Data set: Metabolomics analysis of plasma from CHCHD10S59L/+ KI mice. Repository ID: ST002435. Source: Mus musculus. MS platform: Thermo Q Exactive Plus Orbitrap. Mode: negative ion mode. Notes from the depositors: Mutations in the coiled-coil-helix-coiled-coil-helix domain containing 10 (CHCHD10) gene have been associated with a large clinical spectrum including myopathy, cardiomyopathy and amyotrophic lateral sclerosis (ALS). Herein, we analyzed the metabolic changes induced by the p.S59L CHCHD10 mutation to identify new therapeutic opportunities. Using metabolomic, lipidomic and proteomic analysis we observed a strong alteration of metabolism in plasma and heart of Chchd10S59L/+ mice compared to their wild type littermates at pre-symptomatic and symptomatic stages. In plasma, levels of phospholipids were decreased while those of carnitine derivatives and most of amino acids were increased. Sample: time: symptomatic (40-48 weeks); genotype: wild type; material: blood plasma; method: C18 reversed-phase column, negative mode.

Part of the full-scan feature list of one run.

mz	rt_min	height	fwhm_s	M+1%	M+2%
253.145	10.76	3.0e5	4	-	-
266.152	10.76	5.2e5	64	-	-
305.138	10.76	2.9e5	4	-	-
207.102	10.76	2.2e5	3	-	-
373.086	10.77	8.1e5	3	16	-
197.118	10.77	7.4e5	3	13	-
367.069	10.77	4.6e5	4	-	-
393.229	10.77	4.2e5	4	27	-
209.118	10.77	3.1e5	4	16	-
337.037	10.77	2.8e5	3	-	-
299.082	10.77	7.8e5	3	16	-
326.234	10.77	6.8e5	3	19	-
441.074	10.77	2.8e5	3	-	-
435.057	10.77	2.7e5	3	-	-
475.230	10.77	2.4e5	2	20	-
311.206	10.77	1.9e5	4	-	-
308.224	10.77	4.3e5	3	20	-
118.926	10.77	3.1e5	2	-	-
226.145	10.77	2.1e5	3	-	-
453.248	10.77	2.1e5	3	-	-
295.070	10.77	2.0e5	4	-	-
271.156	10.78	3.4e5	5	-	-
310.203	10.78	9.2e5	4	-	-
458.186	10.78	2.3e5	3	26	-
311.177	10.79	6.3e5	3	30	-
267.144	10.79	2.0e5	14	-	-
301.156	10.79	1.8e5	3	-	-
145.050	10.79	6.2e5	5	-	-
118.926	10.80	3.6e5	1	-	-
146.960	10.80	5.8e5	2	-	-
221.082	10.81	3.4e5	3	15	-
389.198	10.81	1.9e5	15	-	-
273.171	10.81	1.8e5	5	-	-
245.140	10.81	2.8e5	8	-	-
371.256	10.82	4.7e5	4	22	-
118.926	10.82	3.3e5	2	-	-
287.151	10.82	7.7e5	4	17	-
309.133	10.82	2.1e5	4	-	-
389.032	10.83	6.0e5	8	22	-
256.939	10.83	2.2e5	6	-	-
214.087	10.84	5.8e5	3	-	-
313.166	10.84	5.3e5	4	20	-
256.192	10.84	6.2e5	3	18	-
188.951	10.84	3.5e5	6	-	-
190.948	10.84	2.1e5	7	-	-
417.214	10.85	2.3e5	6	-	-
370.224	10.85	2.0e5	15	-	-
118.926	10.85	3.0e5	2	-	-
361.203	10.86	1.9e5	4	-	-
395.256	10.86	2.4e5	5	-	-
409.224	10.86	1.8e5	10	-	-
314.198	10.86	1.7e5	3	-	-
285.182	10.87	3.8e5	3	21	-
267.122	10.87	2.8e5	4	-	-
248.091	10.88	2.0e5	4	-	-
299.149	10.88	1.7e5	4	-	-
333.136	10.88	3.0e5	50	20	-
331.177	10.88	1.8e5	6	-	-
180.102	10.89	8.5e5	4	13	-
385.224	10.89	2.2e5	10	-	-
259.155	10.89	2.3e5	6	-	-
209.118	10.90	2.5e5	4	-	-
201.149	10.91	7.8e5	3	13	-
303.182	10.91	1.7e5	4	-	-
193.087	10.92	4.6e5	4	14	-
249.111	10.92	9.1e5	3	18	-
469.202	10.92	5.3e5	6	29	-
317.099	10.92	2.3e5	3	-	-
79.956	10.92	2.3e5	3	-	-
183.138	10.93	4.6e5	3	16	-
373.227	10.93	2.3e5	5	29	39
255.124	10.93	6.6e5	3	13	-
359.151	10.93	3.8e5	4	22	-
337.250	10.93	1.7e5	5	-	-
539.280	10.94	5.6e5	4	32	-
243.124	10.94	4.0e5	3	22	-
343.061	10.94	3.9e5	3	-	-
241.108	10.94	2.2e5	4	-	-
696.391	10.94	1.9e5	4	-	-
286.112	10.94	1.8e5	4	-	-
213.113	10.95	9.5e5	4	15	-
109.985	10.95	9.5e5	3	-	-
145.050	10.95	6.2e5	36	-	-
202.022	10.95	4.8e5	3	-	-
319.153	10.95	3.5e5	4	-	-
333.105	10.95	2.9e5	3	-	-
243.135	10.95	2.6e5	3	-	-
447.098	10.95	2.1e5	3	-	-
373.093	10.95	1.8e5	2	-	-
395.075	10.95	1.8e5	4	-	-
228.160	10.95	5.0e5	4	16	-
177.091	10.95	5.0e5	3	-	-
379.110	10.95	4.2e5	4	-	-
540.367	10.95	3.1e5	4	32	-
509.260	10.95	1.6e5	2	-	-
264.158	10.96	6.9e5	3	-	-
300.135	10.96	4.1e5	3	-	-
225.149	10.96	3.3e5	3	-	-
440.122	10.96	2.9e5	4	-	-
278.153	10.96	2.0e5	3	-	-
